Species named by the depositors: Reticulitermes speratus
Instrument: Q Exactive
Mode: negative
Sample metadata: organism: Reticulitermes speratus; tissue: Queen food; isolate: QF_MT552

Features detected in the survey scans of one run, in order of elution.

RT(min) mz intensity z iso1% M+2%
56.54 380.9579 1.1e4 - - -
56.57 366.9057 9.7e4 1 18 -
56.57 266.9684 9.0e4 - - -
56.57 250.9817 8.2e4 1 28 -
56.57 348.8594 8.0e4 - - -
56.57 571.8864 5.5e4 - - -
56.57 440.9248 5.1e4 - - -
56.57 497.7881 5.1e4 - - -
56.57 656.7169 4.4e4 - - -
56.57 350.8584 3.3e4 - - -
56.57 379.8629 2.4e4 - - -
56.57 463.7684 2.3e4 - - -
56.57 499.7875 2.1e4 - - -
56.57 398.8779 2.1e4 - - -
56.57 420.8415 1.9e4 - - -
56.57 241.1443 1.8e4 - - -
56.57 418.8658 1.8e4 - - -
56.57 631.8541 1.7e4 - - -
56.57 239.0592 1.6e4 - - -
56.57 317.9656 1.4e4 - - -
56.57 514.8369 1.4e4 - - -
56.57 541.7878 1.2e4 - - -
56.57 283.9587 1.1e4 - - -
56.61 232.9307 5.6e4 - - -
56.61 377.8623 2.7e4 - - -
56.61 227.8940 1.8e4 - - -
56.65 658.7163 1.8e4 - - -
56.65 505.0807 1.2e4 - - -
56.65 437.9904 1.2e4 - - -
56.68 465.7874 3.8e4 - - -
56.68 535.7933 1.4e4 - - -
56.71 467.7862 9.3e4 1 11 -
56.71 502.7801 8.7e4 - - -
56.71 342.0076 8.2e4 - - -
56.71 247.9826 8.0e4 - - -
56.71 483.8338 7.0e4 - - -
56.71 539.7879 6.9e4 - - -
56.71 496.7903 5.8e4 - - -
56.71 317.9267 4.8e4 - - -
56.71 486.7721 4.0e4 - - -
56.71 351.9421 4.0e4 - - -
56.71 441.7868 3.5e4 - - -
56.71 395.7811 2.9e4 - - -
56.71 509.7978 2.8e4 - - -
56.71 331.9789 2.0e4 - - -
56.71 657.7179 2.0e4 - - -
56.71 490.7560 1.9e4 - - -
56.71 463.0345 1.8e4 - - -
56.71 615.7132 1.7e4 - - -
56.71 551.8447 1.6e4 - - -
56.71 481.8380 1.5e4 - - -
56.71 231.9176 1.4e4 - - -
56.71 617.7132 1.3e4 - - -
56.71 223.0278 1.2e4 - - -
56.74 504.0796 4.0e4 - - -
56.74 261.8924 3.8e4 - - -
56.74 263.8895 2.5e4 - - -
56.74 305.9365 2.1e4 - - -
56.74 236.0958 1.9e4 - - -
56.74 569.8910 1.4e4 - - -
56.77 368.0073 2.0e4 - - -
56.77 417.2109 1.4e4 - - -
56.77 376.0229 1.2e4 - - -
56.80 475.9872 1.4e4 - - -
56.83 313.9684 6.6e4 - - -
56.83 660.7104 4.1e4 - - -
56.83 222.8776 1.2e4 - - -
56.87 553.8401 6.4e4 - - -
56.87 515.7881 3.9e4 - - -
56.87 543.7823 3.8e4 - - -
56.87 501.7868 3.5e4 - - -
56.87 233.9354 1.5e4 - - -
56.87 588.8564 1.4e4 - - -
56.87 547.8061 1.2e4 - - -
56.91 452.0038 3.3e4 - - -
56.91 471.7853 1.8e4 - - -
56.91 654.7203 1.3e4 - - -
56.91 504.7798 1.3e4 - - -
56.91 519.2400 1.3e4 - - -
56.91 271.2281 1.3e4 - - -
56.94 361.9709 4.6e4 - - -
56.94 362.9114 2.4e4 - - -
56.94 559.8377 2.3e4 - - -
56.94 517.7751 2.3e4 - - -
56.94 513.7931 1.9e4 - - -
56.94 503.7827 1.5e4 - - -
56.94 556.8416 1.3e4 - - -
56.94 237.9299 1.2e4 - - -
56.97 554.8418 2.2e4 - - -
57.18 338.8306 1.4e4 - - -
57.18 556.8414 1.3e4 - - -
57.38 377.8623 1.2e4 - - -
57.38 297.8272 1.2e4 - - -
57.42 376.9641 1.3e4 - - -
57.49 404.9226 1.2e4 - - -
57.52 243.9529 1.3e4 - - -
57.61 535.7939 1.3e4 - - -
57.67 230.9312 1.7e4 - - -
57.70 494.7914 1.2e4 - - -
57.73 324.8461 1.3e4 - - -
57.80 660.7106 5.7e4 - - -
57.80 371.0049 3.8e4 - - -
57.80 350.8584 2.9e4 - - -
57.80 340.9869 2.6e4 - - -
57.80 494.0503 2.5e4 - - -
57.80 273.9183 2.3e4 - - -
57.80 363.9558 2.3e4 - - -
57.80 451.2921 2.2e4 - - -
57.80 554.8412 2.2e4 - - -
57.80 519.2396 1.7e4 - - -
57.80 475.9871 1.5e4 - - -
57.80 349.8675 1.3e4 - - -
57.80 547.8064 1.3e4 - - -
57.84 555.8392 8.5e4 - - -
57.84 465.7870 3.4e4 - - -
57.84 229.9368 3.2e4 - - -
57.84 656.7160 3.2e4 - - -
57.84 344.9456 2.0e4 - - -
57.84 615.7129 2.0e4 - - -
57.84 508.2088 1.9e4 - - -
57.84 514.8371 1.3e4 - - -
57.84 484.8357 1.2e4 - - -
57.84 492.7514 1.2e4 - - -
57.84 537.7920 1.2e4 - - -
57.87 390.8708 6.4e4 1 30 -
57.87 252.9161 6.1e4 - - -
57.87 497.7880 4.8e4 - - -
57.87 342.8249 2.8e4 - - -
57.87 512.7940 2.8e4 - - -
57.87 303.9137 2.1e4 - - -
57.87 517.7748 2.0e4 - - -
57.87 413.7916 2.0e4 - - -
57.87 309.8566 1.8e4 - - -
57.87 535.7933 1.7e4 - - -
57.87 315.8930 1.7e4 - - -
57.87 497.8859 1.5e4 - - -
57.87 418.8655 1.2e4 - - -
57.90 233.9302 7.3e4 - - -
57.90 440.9248 4.3e4 - - -
57.90 307.8981 3.0e4 - - -
57.90 507.7982 2.5e4 - - -
57.90 353.8561 2.3e4 - - -
57.90 509.7977 2.0e4 - - -
57.90 379.8624 2.0e4 - - -
57.90 377.8623 1.9e4 - - -
57.90 504.7786 1.3e4 - - -
57.90 346.8642 1.3e4 - - -
57.90 437.9903 1.3e4 - - -
57.90 296.0020 1.1e4 - - -
57.94 264.0302 4.7e4 - - -
57.94 319.9237 1.6e4 - - -
57.94 306.8593 1.3e4 - - -
57.94 328.9844 1.1e4 - - -
57.97 299.9192 4.3e4 - - -
58.00 327.9557 7.7e4 1 11 -
58.00 251.1481 2.0e4 - - -
58.15 283.9585 1.2e4 - - -
58.22 360.9758 1.9e4 - - -
58.25 374.9898 1.4e4 - - -
58.28 303.9395 2.9e4 - - -
58.28 297.8691 2.5e4 - - -
58.28 631.8539 1.5e4 - - -
58.28 451.2926 1.5e4 - - -
58.28 337.2052 1.3e4 - - -
58.28 399.9275 1.2e4 - - -
58.35 256.9394 1.9e4 - - -
58.38 299.1495 1.5e4 - - -
58.38 468.7873 1.2e4 - - -
58.41 341.1960 1.2e4 - - -
58.44 539.7883 6.2e4 - - -
58.44 265.1481 5.4e4 - - -
58.44 518.2374 5.3e4 1 30 -
58.44 374.0260 3.3e4 - - -
58.44 315.9651 2.8e4 - - -
58.44 283.1915 2.5e4 - - -
58.44 494.7919 1.8e4 - - -
58.44 513.7925 1.7e4 - - -
58.44 377.8623 1.6e4 - - -
58.44 463.0336 1.4e4 - - -
58.44 356.8775 1.1e4 - - -
58.44 425.9903 1.1e4 - - -
58.48 409.9565 1.8e4 - - -
58.48 324.9992 1.7e4 - - -
58.51 430.8955 1.6e4 - - -
58.51 572.8891 1.2e4 - - -
58.51 338.8306 1.2e4 - - -
58.51 417.2112 1.2e4 - - -
58.55 236.9300 4.8e4 - - -
58.55 441.7867 3.0e4 - - -
58.55 537.7696 2.1e4 - - -
58.55 385.0571 1.7e4 - - -
58.55 451.2924 1.7e4 - - -
58.55 490.7558 1.6e4 - - -
58.55 341.9132 1.5e4 - - -
58.55 503.7822 1.4e4 - - -
58.55 416.8470 1.3e4 - - -
58.55 401.0449 1.2e4 - - -
58.55 281.0030 1.2e4 - - -
58.58 349.9452 6.1e4 - - -
58.58 462.0326 5.1e4 - - -
58.58 386.9931 3.4e4 - - -
58.58 574.8244 2.5e4 - - -
58.58 229.9202 2.2e4 - - -
58.58 339.9161 1.9e4 - - -
58.58 658.7165 1.6e4 - - -
58.58 505.0815 1.5e4 - - -
58.58 547.8060 1.3e4 - - -
58.58 441.9747 1.2e4 - - -
58.61 238.9320 1.6e4 - - -
58.63 298.9401 2.7e4 - - -
58.63 299.8662 2.6e4 - - -
58.63 278.9874 1.7e4 - - -
58.63 353.8561 1.5e4 - - -
58.63 371.9994 1.5e4 - - -
58.63 404.9227 1.4e4 - - -
58.63 514.8372 1.3e4 - - -
58.63 617.7126 1.2e4 - - -
58.70 225.8968 4.4e4 - - -
58.73 504.7787 1.2e4 - - -
58.76 309.8950 1.8e4 - - -
58.79 367.9083 1.3e4 - - -
58.79 309.9636 1.3e4 - - -
58.81 271.9213 4.9e4 - - -
58.81 241.9461 3.4e4 - - -
58.81 316.9095 1.8e4 - - -
58.81 230.9858 1.2e4 - - -
58.93 569.8910 1.2e4 - - -
59.02 454.0009 1.3e4 - - -
59.05 404.9226 1.3e4 - - -
59.05 241.1442 1.2e4 - - -
59.12 431.9975 1.2e4 - - -
59.12 341.1961 1.2e4 - - -
59.15 271.2280 1.1e4 - - -
59.23 322.0015 1.5e4 - - -
59.23 357.9784 1.4e4 - - -
59.32 253.1444 1.2e4 - - -
59.35 397.2267 1.5e4 - - -
59.35 468.7865 1.2e4 - - -
59.45 497.1681 1.7e4 - - -
59.45 236.0781 1.5e4 - - -
59.45 520.2170 1.4e4 - - -
59.45 223.0279 1.2e4 - - -
